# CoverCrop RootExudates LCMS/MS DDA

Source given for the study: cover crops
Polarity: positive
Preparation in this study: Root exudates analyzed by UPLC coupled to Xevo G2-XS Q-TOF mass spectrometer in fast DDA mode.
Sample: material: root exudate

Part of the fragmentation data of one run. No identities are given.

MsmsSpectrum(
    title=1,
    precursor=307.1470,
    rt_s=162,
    peak_mz=np.array([225.0977, 126.9536, 225.1076, 69.0452, 230.0912, 215.1501, 130.0469, 226.0766, 180.0663, 160.9617, 164.0757, 146.0699, 135.0990, 129.0713]),
    y=np.array([1000, 286, 247, 202, 199, 193, 190, 177, 162, 156, 140, 134, 131, 126])
)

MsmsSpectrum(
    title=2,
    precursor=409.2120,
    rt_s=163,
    peak_mz=np.array([327.2208, 409.2080, 149.0643, 350.2019, 208.0762, 138.0537, 163.9677, 125.0517, 291.1133, 232.0474, 132.0697, 228.1604, 295.1203, 259.1004]),
    y=np.array([1000, 730, 570, 524, 473, 419, 419, 409, 398, 387, 366, 366, 355, 344])
)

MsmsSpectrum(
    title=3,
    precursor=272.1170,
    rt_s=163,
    peak_mz=np.array([111.0443, 128.0707, 96.0451, 172.0610, 254.1397, 126.0563, 83.0855, 112.0469, 190.0708, 129.0743, 69.0357, 83.0487, 173.0666, 112.0540]),
    y=np.array([1000, 626, 434, 396, 102, 87, 34, 32, 29, 24, 19, 18, 18, 17])
)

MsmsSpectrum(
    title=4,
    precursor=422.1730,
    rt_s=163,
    peak_mz=np.array([244.1543, 272.1495, 261.1311, 404.1991, 363.7408, 394.1505, 172.0661, 120.0810, 292.1689, 300.1062, 336.1671, 258.0479, 132.0680, 194.1354]),
    y=np.array([1000, 772, 585, 385, 370, 360, 344, 321, 260, 250, 240, 235, 225, 215])
)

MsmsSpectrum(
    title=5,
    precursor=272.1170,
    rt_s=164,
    peak_mz=np.array([111.0443, 128.0714, 96.0446, 172.0609, 254.1392, 126.0557, 83.0863, 112.0446, 190.0715, 173.0649, 152.1088, 83.0475, 129.0802, 69.0326]),
    y=np.array([1000, 719, 448, 442, 103, 79, 46, 38, 27, 25, 17, 17, 17, 16])
)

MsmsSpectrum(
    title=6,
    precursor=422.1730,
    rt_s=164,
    peak_mz=np.array([272.1528, 393.2429, 244.1701, 393.2557, 228.1570, 131.9831, 213.0954, 112.1233, 254.1408, 233.0791, 194.1587, 404.1521, 290.1682, 406.2638]),
    y=np.array([1000, 696, 637, 485, 416, 392, 392, 349, 331, 312, 306, 300, 288, 281])
)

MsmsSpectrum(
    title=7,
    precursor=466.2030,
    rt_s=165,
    peak_mz=np.array([304.1375, 259.9963, 260.9971, 305.2218, 114.0985, 240.1737, 448.2243, 175.9843, 261.0110, 186.0061, 256.0623, 394.2487, 201.9882, 185.9940]),
    y=np.array([1000, 695, 540, 518, 496, 489, 489, 469, 460, 442, 353, 353, 331, 324])
)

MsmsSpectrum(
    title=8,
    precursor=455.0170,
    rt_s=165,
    peak_mz=np.array([249.1586, 249.1717, 301.2313, 289.0657, 187.0285, 213.0085, 271.0561, 192.0883, 254.0232, 231.0222, 115.0929, 437.2139, 158.9832, 438.1534]),
    y=np.array([1000, 296, 215, 201, 196, 175, 155, 138, 132, 119, 108, 106, 102, 97])
)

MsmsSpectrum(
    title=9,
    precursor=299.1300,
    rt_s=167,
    peak_mz=np.array([201.0752, 134.0671, 272.0288, 99.0505, 217.0852, 133.0893, 156.0743, 201.0912, 115.0297, 246.0969, 111.9770, 196.1524, 164.0748, 138.0602]),
    y=np.array([1000, 276, 267, 259, 243, 242, 233, 216, 198, 190, 164, 164, 160, 155])
)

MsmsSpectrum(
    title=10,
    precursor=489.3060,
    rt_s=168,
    peak_mz=np.array([435.2979, 436.3043, 436.2815, 178.1253, 436.2667, 472.2387, 401.2013, 391.9206, 291.2119, 296.0093, 341.2459, 72.0438, 292.1687, 228.1759]),
    y=np.array([1000, 396, 237, 114, 86, 61, 52, 38, 35, 35, 35, 34, 34, 33])
)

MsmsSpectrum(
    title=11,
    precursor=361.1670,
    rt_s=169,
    peak_mz=np.array([200.1286, 344.1685, 200.1400, 325.1818, 326.1703, 212.0972, 316.1606, 152.0861, 195.1129, 164.1075, 208.1318, 98.0885, 140.1092, 208.0990]),
    y=np.array([1000, 438, 348, 201, 198, 193, 144, 122, 122, 118, 118, 110, 109, 104])
)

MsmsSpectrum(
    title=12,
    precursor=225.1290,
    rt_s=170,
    peak_mz=np.array([125.0715, 81.0439, 81.0490, 143.0865, 143.0794, 95.0592, 95.0673, 149.0608, 124.8976, 142.9071, 144.0905, 207.0941, 144.0720, 98.9614]),
    y=np.array([1000, 651, 379, 363, 197, 193, 127, 95, 83, 81, 81, 74, 72, 71])
)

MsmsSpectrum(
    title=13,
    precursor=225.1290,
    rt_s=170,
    peak_mz=np.array([125.0733, 81.0464, 143.0819, 95.0612, 125.0636, 177.1474, 124.8967, 83.0641, 134.0955, 81.0557, 126.0561, 144.9858, 96.0656, 139.0831]),
    y=np.array([1000, 677, 492, 449, 189, 133, 128, 109, 93, 86, 77, 75, 74, 69])
)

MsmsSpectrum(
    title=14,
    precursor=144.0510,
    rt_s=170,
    peak_mz=np.array([115.0540, 127.0554, 89.0413, 103.0568, 115.0636, 77.0389, 128.0545, 117.0563, 101.0386, 142.0657, 116.0582, 117.0671, 101.9591, 101.0485]),
    y=np.array([1000, 483, 231, 221, 208, 202, 196, 152, 137, 130, 125, 117, 98, 95])
)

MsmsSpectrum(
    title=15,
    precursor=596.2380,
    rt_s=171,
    peak_mz=np.array([578.2444, 214.1450, 579.2488, 232.1552, 388.1960, 157.0488, 97.0311, 255.0506, 215.1480, 389.2011, 495.7937, 115.0388, 406.2137, 269.0729]),
    y=np.array([1000, 361, 273, 187, 114, 73, 50, 37, 29, 24, 18, 18, 17, 17])
)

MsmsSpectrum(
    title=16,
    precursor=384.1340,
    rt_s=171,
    peak_mz=np.array([194.1182, 248.1165, 226.1367, 112.0400, 112.1069, 127.0567, 231.0117, 142.9981, 264.1669, 254.0377, 258.0941, 187.9905, 241.0618, 367.6855]),
    y=np.array([1000, 333, 238, 172, 168, 157, 151, 129, 129, 115, 115, 109, 109, 109])
)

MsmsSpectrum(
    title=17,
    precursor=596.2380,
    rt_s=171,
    peak_mz=np.array([578.2462, 214.1443, 579.2512, 232.1568, 388.2007, 157.0513, 97.0294, 255.0543, 406.2122, 115.0369, 175.0564, 406.2316, 215.1572, 198.1506]),
    y=np.array([1000, 381, 311, 249, 85, 53, 46, 36, 28, 23, 20, 19, 18, 17])
)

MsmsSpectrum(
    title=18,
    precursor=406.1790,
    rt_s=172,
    peak_mz=np.array([214.1448, 388.1967, 157.0511, 97.0297, 232.1559, 115.0376, 215.1463, 132.0651, 389.2094, 233.1552, 178.1229, 175.0604, 389.1948, 172.1335]),
    y=np.array([1000, 385, 215, 115, 102, 78, 60, 59, 45, 37, 27, 27, 23, 19])
)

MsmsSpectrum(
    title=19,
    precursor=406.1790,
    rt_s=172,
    peak_mz=np.array([214.1444, 388.1966, 157.0502, 115.0393, 97.0287, 232.1585, 215.1463, 389.2021, 175.0608, 388.2220, 196.1342, 232.1481, 132.0735, 85.0313]),
    y=np.array([1000, 408, 184, 111, 103, 94, 91, 58, 57, 47, 41, 37, 32, 30])
)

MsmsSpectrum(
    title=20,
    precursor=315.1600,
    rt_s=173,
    peak_mz=np.array([261.1650, 297.1795, 184.1128, 219.1538, 249.1715, 185.0891, 237.1662, 218.1527, 297.1978, 207.1164, 91.0577, 55.0529, 145.0710, 261.1516]),
    y=np.array([1000, 725, 695, 625, 548, 540, 540, 517, 493, 455, 448, 417, 417, 404])
)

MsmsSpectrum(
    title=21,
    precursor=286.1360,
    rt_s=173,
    peak_mz=np.array([160.9950, 204.9838, 110.0664, 286.1372, 117.0011, 126.0547, 126.0617, 226.1403, 191.0342, 140.0806, 182.0858, 70.0727, 83.0860, 98.0630]),
    y=np.array([1000, 293, 222, 211, 195, 190, 165, 159, 156, 148, 134, 129, 120, 112])
)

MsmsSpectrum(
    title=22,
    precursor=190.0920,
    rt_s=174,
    peak_mz=np.array([162.0920, 147.1075, 119.0720, 148.1127, 147.0978, 163.0931, 173.1079, 173.1189, 144.0396, 116.0551, 83.0660, 145.0732, 132.0905, 144.0540]),
    y=np.array([1000, 694, 262, 230, 227, 202, 166, 164, 158, 144, 137, 132, 120, 119])
)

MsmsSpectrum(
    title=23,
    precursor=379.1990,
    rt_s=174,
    peak_mz=np.array([298.0930, 84.0843, 320.1358, 293.0560, 96.0535, 214.0579, 243.1199, 81.0772, 153.0058, 127.0544, 230.1387, 292.1713, 257.0588, 283.1700]),
    y=np.array([1000, 984, 912, 879, 818, 818, 772, 742, 727, 697, 697, 636, 621, 606])
)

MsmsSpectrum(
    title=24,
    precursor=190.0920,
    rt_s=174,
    peak_mz=np.array([162.0920, 147.1012, 148.1104, 147.1107, 119.0707, 120.0802, 128.0666, 119.0780, 108.0560, 146.0960, 150.0861, 135.0735, 145.0859, 175.0940]),
    y=np.array([1000, 305, 286, 203, 143, 131, 100, 96, 89, 50, 47, 42, 41, 38])
)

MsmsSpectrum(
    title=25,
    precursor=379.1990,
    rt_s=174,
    peak_mz=np.array([192.0705, 280.1598, 159.0490, 278.0640, 280.1741, 250.1322, 256.1273, 221.1434, 209.0883, 299.1863, 280.1289, 161.0644, 308.1456, 136.0656]),
    y=np.array([1000, 1000, 820, 750, 736, 667, 667, 653, 639, 625, 622, 612, 612, 556])
)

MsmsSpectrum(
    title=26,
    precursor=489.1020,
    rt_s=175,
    peak_mz=np.array([143.0218, 435.3124, 436.2924, 436.2734, 435.2921, 372.1741, 210.1489, 209.0454, 257.1315, 323.1365, 203.0442, 323.0948, 228.1612, 305.2011]),
    y=np.array([1000, 314, 254, 243, 194, 123, 113, 100, 93, 89, 88, 77, 76, 71])
)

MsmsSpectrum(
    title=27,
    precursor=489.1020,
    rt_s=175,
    peak_mz=np.array([435.2961, 436.2961, 436.2768, 143.0238, 143.0154, 288.1487, 399.3055, 473.3149, 389.1925, 435.2175, 418.2638, 149.0773, 330.2483, 110.0317]),
    y=np.array([1000, 441, 382, 324, 289, 127, 123, 118, 116, 114, 108, 103, 103, 90])
)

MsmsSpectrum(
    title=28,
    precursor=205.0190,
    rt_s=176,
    peak_mz=np.array([115.0533, 143.0489, 159.0455, 131.0507, 105.0719, 124.0742, 143.0578, 144.0548, 133.0605, 133.0677, 115.0671, 194.1242, 103.0514, 146.0940]),
    y=np.array([1000, 775, 555, 497, 483, 256, 235, 172, 154, 152, 134, 123, 122, 120])
)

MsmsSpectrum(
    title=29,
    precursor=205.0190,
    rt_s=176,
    peak_mz=np.array([143.0497, 115.0592, 105.0691, 124.0766, 131.0510, 115.0511, 159.0492, 143.0622, 133.0655, 124.0699, 106.0618, 77.0397, 132.0588, 116.0599]),
    y=np.array([1000, 761, 656, 549, 536, 393, 361, 357, 300, 241, 221, 202, 188, 152])
)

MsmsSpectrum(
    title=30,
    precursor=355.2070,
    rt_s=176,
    peak_mz=np.array([178.1218, 96.0429, 96.0488, 193.0524, 178.1349, 273.1402, 255.8690, 154.0885, 273.1067, 324.0505, 227.1402, 152.0763, 140.0773, 114.0897]),
    y=np.array([1000, 302, 191, 146, 132, 94, 88, 80, 80, 80, 77, 73, 72, 71])
)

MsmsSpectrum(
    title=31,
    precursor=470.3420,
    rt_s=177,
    peak_mz=np.array([357.2859, 340.2657, 114.0998, 363.1983, 337.2374, 114.0901, 199.0819, 227.1808, 362.1416, 112.0783, 326.2829, 184.0732, 226.2052, 453.0987]),
    y=np.array([1000, 869, 855, 801, 756, 669, 654, 643, 632, 620, 498, 497, 497, 497])
)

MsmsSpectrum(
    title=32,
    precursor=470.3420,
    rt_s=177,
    peak_mz=np.array([227.1736, 227.1865, 128.0725, 224.1467, 179.0762, 208.1770, 453.3406, 282.0907, 100.1184, 381.2135, 324.0731, 452.1836, 321.0969, 114.0907]),
    y=np.array([1000, 545, 504, 456, 443, 395, 395, 374, 327, 313, 293, 289, 279, 272])
)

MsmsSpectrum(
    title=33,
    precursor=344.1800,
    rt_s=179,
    peak_mz=np.array([114.0925, 86.0612, 116.0731, 112.1172, 265.1906, 200.1272, 178.0846, 162.0336, 129.9759, 285.1306, 127.0560, 145.0394, 169.1417, 274.1708]),
    y=np.array([1000, 343, 105, 104, 85, 74, 72, 67, 65, 64, 63, 59, 59, 59])
)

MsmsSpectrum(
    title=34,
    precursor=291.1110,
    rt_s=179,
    peak_mz=np.array([210.0782, 164.0711, 146.0635, 174.0573, 55.0230, 164.0831, 274.1430, 275.1266, 107.0517, 172.0838, 192.0748, 251.1495, 146.0704, 273.0845]),
    y=np.array([1000, 120, 103, 103, 91, 71, 63, 59, 57, 53, 52, 50, 50, 48])
)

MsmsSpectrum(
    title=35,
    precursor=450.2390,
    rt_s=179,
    peak_mz=np.array([393.2430, 405.2525, 153.1139, 250.1412, 277.1879, 214.0684, 223.1071, 405.2407, 241.1620, 408.2132, 156.0682, 350.1359, 354.1022, 245.0919]),
    y=np.array([1000, 538, 438, 425, 320, 300, 294, 281, 268, 268, 261, 255, 242, 229])
)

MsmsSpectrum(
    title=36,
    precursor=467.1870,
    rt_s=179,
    peak_mz=np.array([449.2432, 330.1554, 332.1308, 288.1427, 445.6803, 346.0609, 213.0872, 206.1000, 249.1669, 127.0370, 438.2180, 450.2079, 228.0925, 301.0530]),
    y=np.array([1000, 939, 852, 778, 753, 593, 580, 568, 556, 543, 531, 506, 469, 469])
)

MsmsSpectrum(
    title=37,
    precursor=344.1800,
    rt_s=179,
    peak_mz=np.array([114.0926, 200.1267, 86.0649, 86.0572, 178.0868, 326.1912, 150.0882, 224.1303, 326.2429, 101.0275, 262.0899, 206.1178, 199.0794, 231.1772]),
    y=np.array([1000, 269, 268, 206, 178, 96, 94, 89, 87, 79, 79, 78, 72, 65])
)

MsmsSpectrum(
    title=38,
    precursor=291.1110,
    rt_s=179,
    peak_mz=np.array([210.0793, 209.0911, 164.0690, 146.0584, 192.0629, 120.0851, 191.0873, 111.0475, 175.0629, 161.0269, 165.1050, 135.0606, 244.1714, 174.0546]),
    y=np.array([1000, 263, 235, 208, 85, 83, 80, 79, 76, 73, 71, 67, 64, 58])
)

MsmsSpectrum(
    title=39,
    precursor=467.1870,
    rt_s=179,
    peak_mz=np.array([330.1617, 333.1594, 168.1029, 248.1420, 186.1144, 432.2258, 294.2110, 337.1693, 365.1162, 144.0665, 253.1110, 393.2468, 450.1281, 281.0038]),
    y=np.array([1000, 631, 553, 539, 504, 504, 447, 416, 383, 376, 369, 291, 269, 262])
)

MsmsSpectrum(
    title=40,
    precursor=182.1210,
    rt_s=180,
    peak_mz=np.array([147.0080, 97.9687, 119.0130, 91.0182, 119.0069, 101.1110, 94.0533, 102.0461, 103.0611, 108.0562, 164.0769, 107.0802, 141.0720, 154.0779]),
    y=np.array([1000, 271, 265, 184, 109, 78, 76, 60, 60, 60, 55, 53, 53, 53])
)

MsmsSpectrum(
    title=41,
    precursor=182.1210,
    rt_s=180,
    peak_mz=np.array([147.0079, 97.9711, 91.0195, 100.9349, 141.0718, 55.9401, 152.0720, 166.0526, 56.9513, 91.0578, 65.0409, 137.0712, 83.0842, 168.0762]),
    y=np.array([1000, 305, 184, 112, 112, 103, 103, 101, 92, 90, 86, 80, 78, 78])
)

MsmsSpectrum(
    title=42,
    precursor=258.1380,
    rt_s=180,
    peak_mz=np.array([211.0878, 182.0844, 195.0923, 114.0907, 114.0981, 241.0986, 112.1103, 112.1160, 214.1437, 111.0494, 198.0818, 198.0716, 197.0741, 114.1078]),
    y=np.array([1000, 904, 720, 630, 352, 299, 248, 209, 160, 158, 134, 105, 100, 97])
)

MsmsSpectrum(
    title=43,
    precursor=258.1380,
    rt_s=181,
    peak_mz=np.array([211.0887, 182.0843, 223.0886, 195.0977, 114.0938, 195.0876, 198.0807, 182.0950, 244.1360, 112.1129, 100.0765, 198.0724, 138.0560, 172.0760]),
    y=np.array([1000, 638, 254, 185, 163, 137, 113, 95, 85, 83, 81, 73, 72, 68])
)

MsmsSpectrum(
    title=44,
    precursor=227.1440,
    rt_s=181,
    peak_mz=np.array([100.1101, 100.1165, 213.1247, 145.0791, 83.0878, 96.0831, 55.0576, 182.0976, 84.0842, 96.9672, 101.1182, 120.0810, 101.9423, 123.0565]),
    y=np.array([1000, 657, 192, 181, 171, 162, 154, 140, 124, 99, 81, 76, 70, 70])
)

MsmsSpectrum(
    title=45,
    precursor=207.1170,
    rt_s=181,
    peak_mz=np.array([84.9601, 84.9666, 108.0454, 108.0516, 121.0329, 162.1268, 134.0980, 190.1402, 133.0898, 148.0409, 108.0382, 110.0589, 177.0635, 81.0477]),
    y=np.array([1000, 422, 351, 168, 119, 112, 87, 86, 72, 69, 68, 67, 66, 64])
)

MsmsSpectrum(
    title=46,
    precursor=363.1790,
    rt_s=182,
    peak_mz=np.array([186.1137, 150.0923, 96.0492, 309.1786, 214.1439, 186.1215, 187.1171, 110.9803, 152.1046, 282.1057, 232.0165, 138.0619, 280.7699, 150.1022]),
    y=np.array([1000, 846, 350, 333, 292, 292, 279, 260, 233, 230, 219, 170, 165, 164])
)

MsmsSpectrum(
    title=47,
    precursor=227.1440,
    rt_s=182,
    peak_mz=np.array([100.1122, 100.1192, 213.1217, 83.0850, 182.0992, 209.1667, 100.0766, 120.0897, 132.9746, 212.1066, 82.0708, 79.0587, 210.1725, 130.0697]),
    y=np.array([1000, 280, 129, 112, 111, 76, 59, 56, 56, 54, 53, 48, 46, 45])
)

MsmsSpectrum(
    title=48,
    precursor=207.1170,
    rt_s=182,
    peak_mz=np.array([84.9604, 108.0413, 108.0493, 80.0508, 135.1125, 179.0925, 106.0686, 192.0723, 95.0585, 132.0819, 122.0601, 110.0601, 123.0155, 107.0598]),
    y=np.array([1000, 149, 111, 83, 68, 57, 50, 42, 41, 40, 39, 35, 31, 30])
)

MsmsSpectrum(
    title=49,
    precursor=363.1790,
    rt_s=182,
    peak_mz=np.array([186.1145, 150.0957, 309.1832, 164.1067, 103.0592, 363.1774, 152.1058, 210.1099, 263.9417, 217.0948, 309.1987, 250.1548, 216.0698, 176.0695]),
    y=np.array([1000, 716, 264, 208, 180, 171, 170, 164, 160, 157, 150, 150, 137, 129])
)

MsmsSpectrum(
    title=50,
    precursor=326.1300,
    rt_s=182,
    peak_mz=np.array([194.1210, 112.0396, 112.1184, 149.0317, 152.1073, 209.1283, 100.1117, 156.0719, 116.0707, 148.0410, 226.0729, 183.0859, 112.0481, 244.9678]),
    y=np.array([1000, 800, 244, 218, 205, 181, 165, 165, 144, 144, 144, 143, 142, 139])
)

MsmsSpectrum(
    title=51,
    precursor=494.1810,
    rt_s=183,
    peak_mz=np.array([375.2076, 477.1930, 476.2162, 176.0601, 72.0889, 476.2621, 263.1696, 422.2506, 494.1762, 347.0928, 342.2050, 114.0898, 321.0953, 166.0809]),
    y=np.array([1000, 986, 957, 723, 691, 592, 553, 532, 485, 457, 436, 425, 425, 415])
)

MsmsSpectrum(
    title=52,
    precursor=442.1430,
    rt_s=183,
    peak_mz=np.array([349.1837, 227.1897, 379.1990, 327.2327, 284.0899, 213.0844, 307.1388, 345.1636, 379.1895, 425.1921, 96.0877, 357.1650, 237.1201, 185.1662]),
    y=np.array([1000, 218, 154, 82, 77, 74, 74, 74, 74, 72, 70, 70, 67, 65])
)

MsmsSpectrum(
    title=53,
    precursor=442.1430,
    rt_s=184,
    peak_mz=np.array([349.1833, 379.2008, 86.1005, 239.0955, 281.1574, 283.1282, 424.1632, 279.0927, 241.1567, 208.1402, 114.0535, 228.1104, 282.0265, 116.0872]),
    y=np.array([1000, 200, 198, 129, 127, 127, 125, 115, 115, 112, 96, 92, 92, 90])
)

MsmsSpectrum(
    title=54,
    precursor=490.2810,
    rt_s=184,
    peak_mz=np.array([436.2825, 437.2941, 437.2745, 366.2030, 436.3043, 316.3329, 375.1556, 363.1794, 263.1358, 375.6597, 238.1502, 305.1550, 438.1615, 474.1599]),
    y=np.array([1000, 260, 176, 128, 119, 116, 104, 101, 99, 88, 76, 76, 75, 73])
)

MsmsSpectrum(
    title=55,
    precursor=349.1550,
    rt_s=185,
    peak_mz=np.array([218.0457, 251.1184, 175.0236, 166.1257, 218.0369, 159.0378, 81.0444, 177.0598, 218.0551, 164.1542, 261.2041, 244.0663, 268.0841, 145.0515]),
    y=np.array([1000, 690, 676, 591, 522, 486, 472, 458, 423, 380, 380, 359, 338, 331])
)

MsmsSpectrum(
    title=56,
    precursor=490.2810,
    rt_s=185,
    peak_mz=np.array([436.2846, 178.1253, 437.2795, 490.2862, 220.0829, 116.0759, 316.0823, 114.0942, 151.1370, 308.2391, 402.1449, 224.0954, 308.1840, 265.1530]),
    y=np.array([1000, 381, 281, 161, 132, 126, 116, 114, 108, 98, 98, 96, 96, 90])
)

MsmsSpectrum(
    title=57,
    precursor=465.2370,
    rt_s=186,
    peak_mz=np.array([234.0985, 407.1924, 155.0392, 90.0613, 325.1861, 250.1166, 285.1321, 188.1197, 393.2440, 309.1506, 409.3366, 447.2603, 182.0453, 350.0835]),
    y=np.array([1000, 631, 514, 486, 423, 408, 373, 363, 344, 338, 310, 310, 296, 289])
)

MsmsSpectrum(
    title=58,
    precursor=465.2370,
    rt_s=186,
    peak_mz=np.array([447.1916, 239.1064, 162.1509, 448.2184, 405.2570, 204.0701, 323.1649, 298.1177, 322.3700, 192.1154, 296.1236, 447.1703, 303.1397, 393.2494]),
    y=np.array([1000, 973, 947, 906, 825, 733, 667, 653, 653, 613, 587, 587, 560, 560])
)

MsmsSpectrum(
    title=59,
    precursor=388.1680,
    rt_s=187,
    peak_mz=np.array([232.1539, 214.1484, 114.1007, 370.1778, 172.1363, 371.2531, 370.2293, 215.0565, 252.1354, 187.0267, 213.1382, 212.0856, 371.1467, 285.0565]),
    y=np.array([1000, 750, 632, 457, 451, 451, 445, 384, 360, 329, 305, 299, 299, 282])
)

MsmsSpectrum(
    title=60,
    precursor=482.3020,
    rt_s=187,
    peak_mz=np.array([410.2603, 410.2777, 227.1771, 242.1430, 393.0798, 317.0981, 240.1395, 112.0966, 150.0932, 411.2736, 214.1396, 361.1269, 423.3205, 438.2332]),
    y=np.array([1000, 357, 325, 303, 207, 204, 152, 146, 132, 127, 110, 110, 110, 110])
)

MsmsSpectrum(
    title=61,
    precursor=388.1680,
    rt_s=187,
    peak_mz=np.array([214.1505, 214.1395, 232.1636, 114.0888, 370.2324, 178.1282, 348.1060, 240.1229, 352.1778, 370.2022, 211.0637, 250.0907, 307.0958, 210.0793]),
    y=np.array([1000, 511, 459, 394, 359, 341, 285, 278, 256, 222, 178, 174, 170, 163])
)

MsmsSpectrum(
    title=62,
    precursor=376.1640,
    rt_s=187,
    peak_mz=np.array([358.1790, 277.1214, 213.0903, 125.1028, 263.1868, 212.1273, 358.1958, 121.0896, 139.0591, 110.1025, 191.0935, 215.0990, 298.0900, 195.1082]),
    y=np.array([1000, 935, 914, 823, 782, 721, 665, 640, 630, 569, 559, 538, 528, 518])
)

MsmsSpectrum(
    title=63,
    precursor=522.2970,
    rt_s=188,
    peak_mz=np.array([332.1977, 176.1146, 361.2062, 506.1660, 244.1604, 406.2514, 438.2874, 231.1014, 225.0867, 479.1587, 366.1905, 352.1410, 130.0907, 319.6773]),
    y=np.array([1000, 773, 587, 577, 546, 546, 525, 464, 443, 422, 412, 402, 371, 361])
)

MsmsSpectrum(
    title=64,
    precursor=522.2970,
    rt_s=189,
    peak_mz=np.array([438.1444, 196.1330, 331.0882, 175.1191, 161.0681, 512.7609, 351.2165, 300.1694, 505.2402, 376.1501, 398.1186, 307.1651, 468.2359, 319.1294]),
    y=np.array([1000, 846, 816, 785, 693, 677, 631, 615, 600, 585, 539, 508, 508, 477])
)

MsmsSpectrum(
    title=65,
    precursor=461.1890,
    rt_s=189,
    peak_mz=np.array([265.0780, 315.1020, 251.1402, 370.1439, 143.0849, 171.1261, 178.1308, 112.0755, 305.1711, 332.1474, 223.0732, 249.1263, 444.2760, 270.1478]),
    y=np.array([1000, 687, 627, 627, 578, 554, 554, 542, 542, 518, 470, 470, 458, 410])
)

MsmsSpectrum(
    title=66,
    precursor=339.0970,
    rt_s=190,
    peak_mz=np.array([177.1455, 177.1373, 205.0731, 235.0777, 205.0623, 339.0941, 175.0577, 321.1928, 144.0705, 68.0479, 209.0242, 233.0733, 149.0297, 293.1371]),
    y=np.array([1000, 847, 575, 553, 455, 402, 386, 382, 332, 306, 301, 265, 243, 234])
)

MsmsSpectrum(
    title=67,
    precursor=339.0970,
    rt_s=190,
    peak_mz=np.array([177.1356, 177.1441, 205.0718, 235.0807, 175.0611, 265.0888, 205.0644, 309.1095, 321.1800, 115.0433, 183.9826, 124.0405, 257.1037, 251.0924]),
    y=np.array([1000, 981, 852, 654, 624, 608, 475, 404, 248, 244, 233, 207, 204, 200])
)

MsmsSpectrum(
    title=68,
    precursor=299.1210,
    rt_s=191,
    peak_mz=np.array([201.0789, 185.0837, 69.0445, 83.0913, 135.0533, 155.0680, 110.0678, 161.1158, 271.1487, 107.0548, 159.0747, 193.0908, 128.0767, 264.1863]),
    y=np.array([1000, 876, 471, 332, 315, 314, 253, 249, 249, 216, 212, 203, 195, 183])
)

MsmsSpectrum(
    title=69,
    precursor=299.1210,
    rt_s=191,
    peak_mz=np.array([183.1126, 79.0550, 112.1157, 201.0727, 207.1509, 264.1497, 217.0746, 185.0784, 182.0798, 255.0937, 281.1331, 185.0871, 139.0512, 202.0799]),
    y=np.array([1000, 866, 866, 644, 529, 529, 510, 504, 500, 491, 481, 413, 404, 404])
)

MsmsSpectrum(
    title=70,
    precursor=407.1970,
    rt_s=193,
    peak_mz=np.array([262.1587, 281.1485, 262.1480, 282.1564, 139.0546, 196.0884, 348.6826, 142.0499, 150.0979, 375.1559, 142.0926, 280.1631, 295.1253, 127.0716]),
    y=np.array([1000, 945, 506, 279, 263, 159, 159, 153, 153, 153, 146, 143, 143, 136])
)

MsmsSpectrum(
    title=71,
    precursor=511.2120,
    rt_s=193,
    peak_mz=np.array([511.2180, 380.1325, 399.1750, 383.2696, 241.0691, 142.0885, 169.1401, 156.1027, 422.2538, 468.2554, 467.2370, 356.2593, 187.1014, 410.6844]),
    y=np.array([1000, 428, 360, 312, 265, 243, 217, 212, 201, 201, 196, 175, 159, 159])
)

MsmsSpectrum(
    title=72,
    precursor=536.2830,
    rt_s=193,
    peak_mz=np.array([392.2132, 424.1641, 519.2272, 464.2846, 326.1173, 105.0699, 305.1609, 496.0634, 468.1401, 196.1309, 250.0210, 418.2670, 396.1707, 446.1636]),
    y=np.array([1000, 889, 876, 716, 555, 531, 494, 494, 469, 457, 457, 420, 407, 383])
)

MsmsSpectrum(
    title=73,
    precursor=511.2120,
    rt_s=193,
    peak_mz=np.array([422.2625, 203.1177, 349.1824, 468.6897, 100.1219, 483.2448, 493.1875, 367.1846, 391.1716, 383.2067, 295.1748, 168.0672, 448.1789, 287.1227]),
    y=np.array([1000, 803, 789, 704, 690, 662, 634, 606, 564, 549, 507, 479, 465, 436])
)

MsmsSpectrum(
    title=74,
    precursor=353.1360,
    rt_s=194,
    peak_mz=np.array([353.1409, 282.1303, 112.1161, 210.1503, 262.1449, 225.0845, 281.1524, 83.0935, 264.1186, 192.1131, 253.0847, 108.0520, 235.1361, 154.0852]),
    y=np.array([1000, 862, 249, 235, 232, 220, 213, 209, 208, 205, 201, 178, 175, 167])
)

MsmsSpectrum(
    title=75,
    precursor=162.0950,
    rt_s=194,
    peak_mz=np.array([119.0659, 146.0961, 134.0956, 132.0811, 129.0705, 134.1051, 107.0778, 107.0452, 134.0866, 115.0514, 61.0216, 126.9912, 133.0744, 145.0449]),
    y=np.array([1000, 747, 739, 377, 370, 367, 306, 285, 271, 270, 235, 206, 199, 192])
)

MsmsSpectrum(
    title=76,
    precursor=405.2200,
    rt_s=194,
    peak_mz=np.array([98.0396, 138.0568, 145.0739, 370.1857, 322.1739, 225.1004, 259.1563, 112.1197, 347.1221, 178.1283, 368.2720, 196.1425, 263.1384, 280.1150]),
    y=np.array([1000, 845, 810, 806, 738, 736, 631, 607, 583, 571, 535, 524, 512, 512])
)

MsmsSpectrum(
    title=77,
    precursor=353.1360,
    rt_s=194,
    peak_mz=np.array([353.1395, 101.1189, 282.1362, 279.2068, 282.1226, 226.1479, 323.1374, 127.0771, 264.1221, 214.0723, 182.1508, 194.1295, 243.1235, 271.1668]),
    y=np.array([1000, 488, 441, 426, 316, 298, 256, 244, 244, 236, 227, 227, 223, 222])
)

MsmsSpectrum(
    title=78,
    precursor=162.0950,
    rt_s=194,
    peak_mz=np.array([91.0584, 146.0961, 118.0639, 134.0983, 77.0412, 69.0461, 117.0577, 135.0868, 142.0731, 121.0859, 160.1103, 105.0692, 131.0730, 119.0717]),
    y=np.array([1000, 910, 640, 597, 580, 494, 483, 461, 461, 438, 438, 359, 359, 315])
)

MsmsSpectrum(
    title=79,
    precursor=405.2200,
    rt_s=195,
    peak_mz=np.array([225.0897, 345.1441, 206.1258, 288.1551, 149.0335, 278.1301, 306.1549, 351.2474, 110.0744, 241.0558, 98.0791, 360.1708, 169.0987, 283.1588]),
    y=np.array([1000, 910, 847, 766, 604, 595, 595, 577, 529, 477, 460, 460, 441, 423])
)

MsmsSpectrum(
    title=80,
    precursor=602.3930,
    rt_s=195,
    peak_mz=np.array([548.3838, 549.3818, 548.4084, 566.3903, 227.0604, 529.1037, 560.2690, 442.5043, 154.1268, 501.2768, 559.2050, 586.2679, 240.1019, 244.1022]),
    y=np.array([1000, 352, 209, 88, 76, 70, 61, 60, 54, 54, 53, 51, 50, 48])
)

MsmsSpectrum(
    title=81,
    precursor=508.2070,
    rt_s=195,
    peak_mz=np.array([491.2356, 227.1916, 334.1566, 350.1460, 363.2003, 478.2499, 252.0972, 309.1346, 120.0830, 177.0613, 443.1964, 306.2225, 490.2212, 251.1120]),
    y=np.array([1000, 905, 834, 810, 655, 643, 619, 619, 583, 536, 536, 512, 512, 500])
)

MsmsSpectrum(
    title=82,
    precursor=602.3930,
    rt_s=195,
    peak_mz=np.array([548.3798, 549.3807, 548.3997, 470.3708, 584.1832, 422.2026, 129.1077, 390.1705, 571.2594, 585.2686, 585.3984, 585.2130, 348.9124, 165.1292]),
    y=np.array([1000, 410, 294, 77, 73, 71, 63, 61, 58, 50, 47, 46, 43, 41])
)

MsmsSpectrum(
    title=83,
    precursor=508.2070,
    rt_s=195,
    peak_mz=np.array([429.1784, 345.1414, 226.0800, 246.1034, 85.0339, 124.0967, 284.1250, 405.2571, 395.2631, 491.1964, 295.1227, 365.1777, 480.3563, 455.2213]),
    y=np.array([1000, 623, 578, 567, 547, 526, 526, 516, 505, 505, 487, 485, 485, 474])
)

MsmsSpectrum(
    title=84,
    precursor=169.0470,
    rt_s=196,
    peak_mz=np.array([115.0538, 142.0661, 116.0597, 141.0699, 140.0471, 70.9467, 140.0596, 155.0810, 153.0636, 128.0679, 129.0597, 80.0527, 107.0539, 105.0699]),
    y=np.array([1000, 294, 106, 72, 58, 50, 38, 37, 35, 31, 29, 27, 27, 26])
)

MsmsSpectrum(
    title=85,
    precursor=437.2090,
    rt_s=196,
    peak_mz=np.array([281.1539, 281.1413, 293.1458, 357.0142, 357.0277, 293.1565, 392.2126, 306.1479, 394.1630, 317.0954, 173.1242, 419.1954, 380.2146, 337.0202]),
    y=np.array([1000, 593, 509, 448, 425, 194, 177, 126, 124, 119, 117, 115, 114, 111])
)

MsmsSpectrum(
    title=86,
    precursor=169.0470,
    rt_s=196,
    peak_mz=np.array([115.0548, 116.0567, 142.0645, 140.0495, 142.0751, 141.0718, 167.0597, 70.9443, 129.0596, 140.0591, 123.0831, 79.0560, 135.0666, 153.0705]),
    y=np.array([1000, 169, 147, 119, 89, 81, 57, 53, 39, 39, 37, 33, 26, 26])
)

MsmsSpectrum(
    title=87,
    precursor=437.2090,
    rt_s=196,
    peak_mz=np.array([357.0188, 293.1464, 281.1468, 392.2206, 381.2238, 337.0193, 380.2225, 377.1603, 185.1368, 282.1523, 362.1788, 419.1933, 294.1589, 149.0246]),
    y=np.array([1000, 704, 623, 296, 215, 197, 193, 183, 176, 175, 164, 147, 135, 121])
)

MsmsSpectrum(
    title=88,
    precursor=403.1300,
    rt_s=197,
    peak_mz=np.array([261.1328, 189.0944, 345.1524, 229.0739, 385.2012, 207.0684, 111.0914, 191.1355, 148.0791, 201.0132, 349.1788, 374.1638, 291.0744, 321.1474]),
    y=np.array([1000, 699, 602, 584, 566, 549, 522, 478, 451, 434, 416, 407, 381, 381])
)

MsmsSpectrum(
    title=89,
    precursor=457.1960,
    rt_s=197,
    peak_mz=np.array([278.1508, 457.2028, 235.1427, 255.1336, 247.0942, 440.2318, 116.0767, 326.1344, 258.0743, 214.1448, 267.0992, 223.1387, 449.2128, 422.1766]),
    y=np.array([1000, 809, 538, 526, 514, 500, 441, 430, 424, 418, 396, 379, 333, 311])
)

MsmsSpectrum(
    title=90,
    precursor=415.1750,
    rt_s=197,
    peak_mz=np.array([357.0203, 235.1446, 114.0928, 397.2104, 147.0626, 295.1589, 302.1641, 236.1565, 341.2552, 398.2966, 273.1183, 267.0669, 235.1202, 241.2004]),
    y=np.array([1000, 628, 84, 78, 74, 58, 57, 50, 50, 49, 48, 43, 41, 41])
)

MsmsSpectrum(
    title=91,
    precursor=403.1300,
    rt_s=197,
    peak_mz=np.array([261.1312, 198.0111, 345.1512, 345.1693, 262.1914, 171.0235, 193.0542, 403.1264, 144.0672, 97.0295, 207.0651, 112.1134, 160.1270, 261.1436]),
    y=np.array([1000, 780, 749, 476, 423, 411, 405, 404, 387, 368, 368, 362, 362, 292])
)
